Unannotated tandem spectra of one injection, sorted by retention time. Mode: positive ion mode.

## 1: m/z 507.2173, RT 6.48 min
m/z | Abundance
----- | -----
81.067 | 41
95.051 | 31
97.024 | 45
109.102 | 56
119.084 | 88
121.100 | 38
127.042 | 37
133.104 | 48
135.116 | 181
137.098 | 44
149.095 | 592
150.096 | 80
151.076 | 32
161.064 | 63
163.082 | 38
167.108 | 129
175.147 | 157
176.145 | 39
177.049 | 41
179.070 | 121
193.161 | 212
194.163 | 74
211.169 | 1000
212.172 | 303
212.250 | 35
213.172 | 31
215.180 | 41
293.137 | 79
294.170 | 32
311.157 | 108
312.136 | 47

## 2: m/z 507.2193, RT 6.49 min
m/z | Abundance
----- | -----
81.072 | 37
95.087 | 51
97.027 | 35
109.027 | 36
109.102 | 105
110.100 | 66
119.094 | 48
121.099 | 60
123.079 | 39
135.116 | 179
136.121 | 61
137.098 | 72
145.049 | 38
149.096 | 750
150.099 | 71
151.148 | 43
163.095 | 46
167.108 | 92
175.148 | 174
179.067 | 85
193.158 | 251
193.241 | 34
194.167 | 47
195.112 | 33
211.170 | 1000
212.173 | 313
213.180 | 52
214.194 | 37
293.140 | 156
294.129 | 36
303.093 | 31
311.152 | 151
312.157 | 48
505.257 | 38

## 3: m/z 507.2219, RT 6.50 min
m/z | Abundance
----- | -----
95.087 | 83
97.030 | 47
98.033 | 41
109.101 | 164
109.133 | 54
119.086 | 57
121.110 | 63
122.111 | 37
123.111 | 68
133.047 | 39
133.101 | 47
135.115 | 276
136.122 | 54
149.096 | 839
150.095 | 162
151.085 | 39
151.144 | 37
153.084 | 41
161.066 | 97
167.107 | 221
168.133 | 67
175.148 | 126
176.149 | 37
179.070 | 203
193.155 | 308
194.158 | 103
197.088 | 47
211.170 | 1000
212.174 | 282
213.202 | 46
293.149 | 109
294.174 | 47
311.149 | 365
312.154 | 109
389.432 | 43

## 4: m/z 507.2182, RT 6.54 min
m/z | Abundance
----- | -----
79.057 | 33
85.027 | 42
93.068 | 47
109.064 | 39
109.108 | 49
111.045 | 38
127.040 | 58
133.063 | 45
135.113 | 50
145.045 | 47
149.096 | 1000
150.098 | 86
151.076 | 40
161.058 | 47
167.105 | 248
168.104 | 35
179.071 | 201
193.156 | 85
211.169 | 146
293.139 | 174
294.131 | 38
311.147 | 315
312.147 | 44
312.200 | 38

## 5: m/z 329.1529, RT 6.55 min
m/z | Abundance
----- | -----
69.032 | 51
79.056 | 119
81.032 | 80
81.071 | 125
85.029 | 75
93.071 | 248
97.025 | 99
109.028 | 81
111.046 | 94
121.104 | 244
122.105 | 57
125.061 | 61
132.108 | 69
137.060 | 193
141.087 | 69
149.097 | 1000
150.095 | 109
151.041 | 68
157.065 | 62
157.107 | 61
167.108 | 139
177.107 | 61
221.064 | 56
227.124 | 99
251.130 | 68
270.047 | 95
293.139 | 67
293.214 | 60

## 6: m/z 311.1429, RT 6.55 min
m/z | Abundance
----- | -----
69.034 | 101
73.031 | 72
79.052 | 162
81.031 | 214
85.032 | 98
93.032 | 74
93.069 | 352
97.028 | 84
99.061 | 91
105.066 | 73
109.026 | 92
111.039 | 102
121.101 | 492
131.074 | 49
149.096 | 1000
150.094 | 89
167.106 | 135
185.994 | 59
213.089 | 60
257.177 | 59
293.127 | 63

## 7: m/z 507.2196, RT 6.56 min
m/z | Abundance
----- | -----
85.027 | 32
93.066 | 50
97.029 | 61
109.039 | 31
127.039 | 35
135.115 | 40
149.096 | 1000
150.098 | 105
151.073 | 48
151.095 | 48
161.061 | 56
167.106 | 279
177.053 | 55
179.073 | 126
181.088 | 31
211.168 | 131
212.171 | 53
293.141 | 217
294.137 | 50
311.148 | 324
312.153 | 74

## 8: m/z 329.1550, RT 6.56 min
m/z | Abundance
----- | -----
59.973 | 46
65.043 | 71
69.038 | 70
81.033 | 68
81.069 | 230
82.074 | 51
85.027 | 157
93.039 | 53
93.069 | 166
95.081 | 68
111.046 | 56
117.039 | 69
119.051 | 81
121.101 | 208
125.065 | 45
127.041 | 104
134.115 | 92
135.079 | 68
145.058 | 51
149.096 | 1000
150.098 | 124
151.070 | 114
163.081 | 50
167.108 | 49
178.114 | 45
179.064 | 50
223.074 | 56
255.096 | 45
270.058 | 58
272.112 | 56
316.062 | 92

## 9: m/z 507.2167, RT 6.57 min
m/z | Abundance
----- | -----
86.039 | 35
97.026 | 80
133.068 | 45
135.119 | 55
145.050 | 47
149.097 | 1000
150.099 | 88
161.060 | 47
167.106 | 292
168.111 | 38
179.070 | 224
193.158 | 52
211.166 | 86
293.141 | 215
294.142 | 39
295.189 | 33
311.148 | 374
312.150 | 75

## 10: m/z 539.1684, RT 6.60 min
m/z | Abundance
----- | -----
81.070 | 96
109.068 | 66
133.068 | 55
145.027 | 35
149.101 | 55
151.074 | 162
151.131 | 32
161.060 | 200
163.039 | 356
164.041 | 46
167.105 | 47
169.088 | 47
177.062 | 59
179.069 | 1000
180.074 | 124
181.052 | 369
182.055 | 79
197.079 | 672
198.087 | 158
207.066 | 51
297.268 | 44
325.086 | 33
339.116 | 41
359.107 | 65

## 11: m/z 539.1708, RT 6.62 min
m/z | Abundance
----- | -----
109.059 | 72
133.066 | 46
145.044 | 48
151.073 | 94
161.060 | 132
163.037 | 416
163.117 | 36
164.045 | 57
167.109 | 33
177.055 | 71
179.070 | 1000
180.071 | 151
181.049 | 665
182.053 | 36
197.080 | 671
198.087 | 82
321.243 | 32
362.166 | 32

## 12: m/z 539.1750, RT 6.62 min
m/z | Abundance
----- | -----
81.071 | 43
105.072 | 40
109.064 | 77
133.062 | 74
145.045 | 36
151.076 | 195
157.124 | 31
161.058 | 145
163.038 | 533
164.043 | 84
177.054 | 259
178.057 | 42
179.070 | 1000
179.156 | 46
180.076 | 155
181.049 | 497
182.055 | 46
197.081 | 699
198.084 | 113
207.063 | 35
277.064 | 33
321.123 | 32
339.122 | 32
359.135 | 56
359.291 | 33
361.321 | 35
377.115 | 37

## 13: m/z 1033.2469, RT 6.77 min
m/z | Abundance
----- | -----
163.039 | 1000
164.042 | 112
295.056 | 64
337.089 | 128
355.096 | 95
356.114 | 67
499.120 | 370
500.145 | 131
501.120 | 53
503.173 | 48
517.134 | 556
518.125 | 232
518.206 | 82
519.126 | 51

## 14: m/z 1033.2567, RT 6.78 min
m/z | Abundance
----- | -----
89.046 | 54
163.039 | 1000
164.038 | 106
337.077 | 92
337.130 | 64
355.101 | 139
356.093 | 64
499.119 | 406
500.122 | 257
517.131 | 675
518.130 | 232
659.135 | 78
660.139 | 61
678.126 | 53
679.209 | 62

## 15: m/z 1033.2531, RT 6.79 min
m/z | Abundance
----- | -----
145.040 | 40
163.039 | 1000
164.045 | 122
337.094 | 106
355.095 | 116
499.123 | 481
500.128 | 170
501.165 | 60
517.130 | 692
518.131 | 209
518.208 | 63
519.132 | 48

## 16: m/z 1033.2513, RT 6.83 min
m/z | Abundance
----- | -----
163.038 | 1000
164.044 | 105
337.089 | 68
355.097 | 47
356.116 | 42
499.125 | 522
500.132 | 154
501.126 | 33
517.132 | 726
518.135 | 137
519.123 | 31
659.148 | 31

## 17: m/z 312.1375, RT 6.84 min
m/z | Abundance
----- | -----
69.032 | 118
79.053 | 83
81.030 | 187
81.073 | 148
83.011 | 84
85.027 | 122
91.053 | 250
97.029 | 448
109.101 | 189
119.084 | 446
137.058 | 111
137.094 | 134
147.080 | 658
149.097 | 91
161.063 | 109
165.056 | 123
165.089 | 732
167.082 | 96
169.102 | 80
175.076 | 257
183.063 | 237
185.098 | 275
186.103 | 97
193.090 | 228
195.081 | 112
197.090 | 88
203.106 | 155
213.090 | 517
214.092 | 121
215.098 | 90
231.103 | 418
232.101 | 81
241.084 | 605
259.097 | 1000
260.097 | 166
277.106 | 358

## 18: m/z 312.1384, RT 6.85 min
m/z | Abundance
----- | -----
69.034 | 92
81.034 | 109
85.028 | 117
91.051 | 270
93.068 | 176
95.017 | 83
95.048 | 149
95.086 | 99
97.028 | 720
109.101 | 222
119.085 | 510
121.102 | 168
133.065 | 95
135.078 | 101
137.057 | 157
137.093 | 180
147.079 | 674
159.121 | 81
161.058 | 101
165.087 | 557
169.099 | 93
175.077 | 295
183.068 | 105
185.099 | 210
193.084 | 137
195.080 | 106
197.095 | 133
213.090 | 427
214.093 | 102
231.100 | 379
241.084 | 612
242.083 | 198
259.097 | 1000
260.102 | 82
277.103 | 254
278.111 | 116

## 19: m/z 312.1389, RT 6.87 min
m/z | Abundance
----- | -----
81.031 | 249
91.054 | 297
93.070 | 204
95.085 | 128
97.028 | 514
105.069 | 96
109.102 | 111
111.008 | 111
113.020 | 82
119.085 | 438
121.103 | 108
123.044 | 88
135.078 | 127
137.059 | 115
137.096 | 127
143.087 | 79
147.079 | 598
148.085 | 84
149.094 | 94
157.100 | 172
161.061 | 103
165.057 | 115
165.090 | 467
166.094 | 82
175.078 | 279
183.067 | 112
185.095 | 216
195.083 | 78
197.094 | 122
213.091 | 587
214.095 | 92
231.101 | 218
241.085 | 584
259.097 | 1000
260.101 | 83
277.102 | 256

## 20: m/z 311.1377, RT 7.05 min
m/z | Abundance
----- | -----
81.067 | 60
85.026 | 58
91.059 | 152
93.072 | 122
95.046 | 138
97.028 | 217
97.063 | 55
105.068 | 92
109.065 | 86
117.069 | 55
119.089 | 131
133.076 | 82
137.057 | 116
147.080 | 295
148.081 | 67
149.093 | 204
161.060 | 92
161.103 | 84
163.041 | 56
163.076 | 75
165.057 | 67
165.088 | 161
167.090 | 73
175.076 | 260
183.063 | 57
185.101 | 126
193.089 | 72
197.097 | 92
213.095 | 312
217.083 | 72
231.100 | 265
241.089 | 321
249.120 | 56
259.096 | 1000
260.096 | 120
277.104 | 254

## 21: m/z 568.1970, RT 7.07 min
m/z | Abundance
----- | -----
127.053 | 44
131.064 | 37
145.046 | 48
149.057 | 133
159.048 | 59
163.038 | 142
167.069 | 97
167.123 | 47
177.055 | 1000
178.058 | 97
195.065 | 539
196.068 | 79
197.073 | 53
219.060 | 80
247.053 | 39
309.116 | 46
321.096 | 99
325.092 | 54
336.127 | 47
339.102 | 59
353.098 | 67
371.131 | 59
373.134 | 42

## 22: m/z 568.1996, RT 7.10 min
m/z | Abundance
----- | -----
127.041 | 36
145.049 | 43
149.056 | 268
159.036 | 32
167.071 | 100
175.041 | 32
177.054 | 1000
178.058 | 127
195.065 | 750
196.070 | 97
220.076 | 30
247.049 | 63
265.070 | 45
309.142 | 48
321.100 | 87
325.100 | 43
339.101 | 101
343.113 | 72
353.099 | 43
371.109 | 170
372.112 | 86

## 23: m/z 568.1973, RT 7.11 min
m/z | Abundance
----- | -----
121.064 | 32
127.044 | 36
131.083 | 43
145.050 | 44
149.062 | 179
167.078 | 47
177.055 | 1000
178.053 | 64
195.066 | 683
196.065 | 82
321.097 | 91
325.104 | 36
339.129 | 106
343.121 | 35
371.110 | 88

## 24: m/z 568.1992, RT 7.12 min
m/z | Abundance
----- | -----
145.044 | 33
149.058 | 116
167.070 | 51
177.055 | 1000
178.055 | 107
179.068 | 36
195.064 | 676
196.067 | 91
219.067 | 44
247.056 | 52
307.094 | 37
321.094 | 59
335.086 | 34
339.111 | 81
340.115 | 41
353.092 | 41
371.109 | 124

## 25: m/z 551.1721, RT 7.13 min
m/z | Abundance
----- | -----
85.028 | 36
125.025 | 34
149.059 | 115
149.092 | 40
159.074 | 38
163.037 | 50
167.073 | 53
168.077 | 31
177.053 | 1000
178.059 | 79
195.066 | 380
196.071 | 55
219.065 | 71
245.094 | 31
247.060 | 103
265.071 | 111
283.156 | 37
307.091 | 34
309.110 | 54
325.102 | 113
327.114 | 39
335.087 | 39
336.096 | 42
339.106 | 58
342.171 | 31
343.119 | 67
353.109 | 108
354.090 | 38
371.111 | 203
371.276 | 39
372.119 | 69
389.112 | 40

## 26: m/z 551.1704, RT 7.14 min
m/z | Abundance
----- | -----
85.028 | 39
125.022 | 32
149.061 | 103
167.077 | 51
177.054 | 1000
178.056 | 105
195.066 | 351
196.069 | 38
219.063 | 83
229.082 | 36
247.058 | 137
248.066 | 40
265.069 | 83
325.100 | 62
335.091 | 79
335.140 | 46
339.135 | 32
343.115 | 62
353.104 | 92
371.112 | 155
371.232 | 31
389.122 | 56

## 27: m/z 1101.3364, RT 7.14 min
m/z | Abundance
----- | -----
159.043 | 58
177.053 | 1000
178.061 | 106
195.064 | 822
196.067 | 82
247.058 | 49
265.074 | 228
325.105 | 46
339.103 | 346
340.125 | 99
343.121 | 77
353.096 | 68
357.116 | 171
371.111 | 747
372.118 | 253
373.126 | 103
389.125 | 434
390.125 | 144
391.088 | 51
515.149 | 75
533.147 | 78
534.159 | 54
551.183 | 73

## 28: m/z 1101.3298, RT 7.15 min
m/z | Abundance
----- | -----
177.054 | 1000
178.057 | 127
195.067 | 913
196.065 | 173
247.059 | 112
265.067 | 141
325.097 | 66
327.138 | 80
339.107 | 365
340.113 | 84
343.108 | 76
353.113 | 57
357.116 | 196
358.129 | 75
371.109 | 889
372.130 | 113
389.120 | 691
390.121 | 151
390.160 | 159
487.177 | 55
516.174 | 79
533.162 | 126
547.151 | 55
551.168 | 65

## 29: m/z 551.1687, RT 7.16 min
m/z | Abundance
----- | -----
125.028 | 42
145.029 | 33
145.079 | 37
148.061 | 31
149.058 | 144
163.039 | 44
167.069 | 93
177.054 | 1000
178.057 | 84
195.066 | 411
219.073 | 49
224.090 | 32
245.097 | 32
247.060 | 111
265.070 | 94
307.094 | 59
309.105 | 80
321.151 | 40
325.100 | 49
327.118 | 80
335.080 | 74
336.096 | 35
339.112 | 59
342.082 | 31
343.110 | 51
345.130 | 43
353.104 | 81
354.108 | 31
371.111 | 115
372.120 | 31
389.116 | 48

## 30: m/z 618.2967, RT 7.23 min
m/z | Abundance
----- | -----
177.057 | 89
178.058 | 60
208.069 | 62
301.218 | 58
618.297 | 1000

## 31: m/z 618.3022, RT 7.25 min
m/z | Abundance
----- | -----
86.095 | 37
588.802 | 50
598.809 | 34
618.305 | 1000

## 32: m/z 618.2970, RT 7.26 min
m/z | Abundance
----- | -----
70.064 | 19
177.048 | 20
179.060 | 21
277.102 | 26
447.201 | 26
491.502 | 25
589.786 | 19
609.705 | 19
609.789 | 36
618.299 | 1000

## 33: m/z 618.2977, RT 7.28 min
m/z | Abundance
----- | -----
148.073 | 27
478.280 | 25
588.749 | 27
604.360 | 26
604.815 | 32
618.299 | 1000

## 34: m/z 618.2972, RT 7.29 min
m/z | Abundance
----- | -----
70.065 | 28
421.201 | 26
618.302 | 1000

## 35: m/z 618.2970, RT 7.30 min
m/z | Abundance
----- | -----
86.094 | 48
178.038 | 30
182.111 | 32
321.189 | 29
540.207 | 47
610.781 | 32
618.297 | 1000

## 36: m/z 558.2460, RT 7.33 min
m/z | Abundance
----- | -----
81.066 | 56
111.045 | 31
149.060 | 126
149.092 | 101
167.068 | 51
167.102 | 161
177.055 | 1000
178.055 | 85
195.067 | 248
196.061 | 47
207.094 | 42
343.155 | 310
344.158 | 55
361.162 | 106
362.174 | 67

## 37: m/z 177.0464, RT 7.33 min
m/z | Abundance
----- | -----
62.015 | 54
63.035 | 69
65.039 | 57
71.012 | 66
77.038 | 997
78.049 | 107
79.051 | 458
81.033 | 131
89.039 | 254
90.044 | 69
91.055 | 634
92.057 | 72
93.068 | 434
95.046 | 186
103.054 | 1000
104.057 | 106
105.043 | 71
105.071 | 532
106.042 | 66
107.051 | 72
115.052 | 57
117.031 | 225
117.093 | 69
121.065 | 313
131.048 | 407
132.053 | 125
134.038 | 235
149.063 | 73
159.041 | 97
161.066 | 57
162.027 | 98

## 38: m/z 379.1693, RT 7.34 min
m/z | Abundance
----- | -----
81.071 | 35
93.071 | 36
105.068 | 76
121.065 | 265
149.060 | 1000
150.061 | 65
167.071 | 95
177.054 | 570
178.056 | 77
195.063 | 146

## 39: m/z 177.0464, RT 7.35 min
m/z | Abundance
----- | -----
63.024 | 36
71.014 | 73
77.038 | 1000
78.043 | 144
79.055 | 304
81.032 | 85
81.068 | 37
89.041 | 99
91.055 | 462
93.070 | 438
94.072 | 54
95.052 | 36
103.055 | 718
104.060 | 81
105.069 | 475
106.040 | 84
107.047 | 61
117.030 | 59
119.046 | 36
121.065 | 320
131.050 | 548
132.050 | 68
133.068 | 54
134.037 | 67
147.048 | 43
149.060 | 72
159.045 | 244
162.029 | 94

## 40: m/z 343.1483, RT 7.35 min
m/z | Abundance
----- | -----
77.042 | 54
79.055 | 145
91.054 | 56
93.033 | 65
93.070 | 466
94.073 | 73
103.055 | 78
105.070 | 79
107.047 | 53
111.048 | 38
121.064 | 58
121.102 | 352
122.101 | 35
131.049 | 180
131.084 | 68
132.055 | 33
149.096 | 1000
150.097 | 76
159.047 | 258
160.048 | 47
167.105 | 93
175.038 | 72
177.055 | 877
178.055 | 137

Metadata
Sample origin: Eremophila cuneifolia
MS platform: micrOTOF-Q II
Sample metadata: phylogenetic clade: h11; material: leaf extract; setting: eremean
Dataset: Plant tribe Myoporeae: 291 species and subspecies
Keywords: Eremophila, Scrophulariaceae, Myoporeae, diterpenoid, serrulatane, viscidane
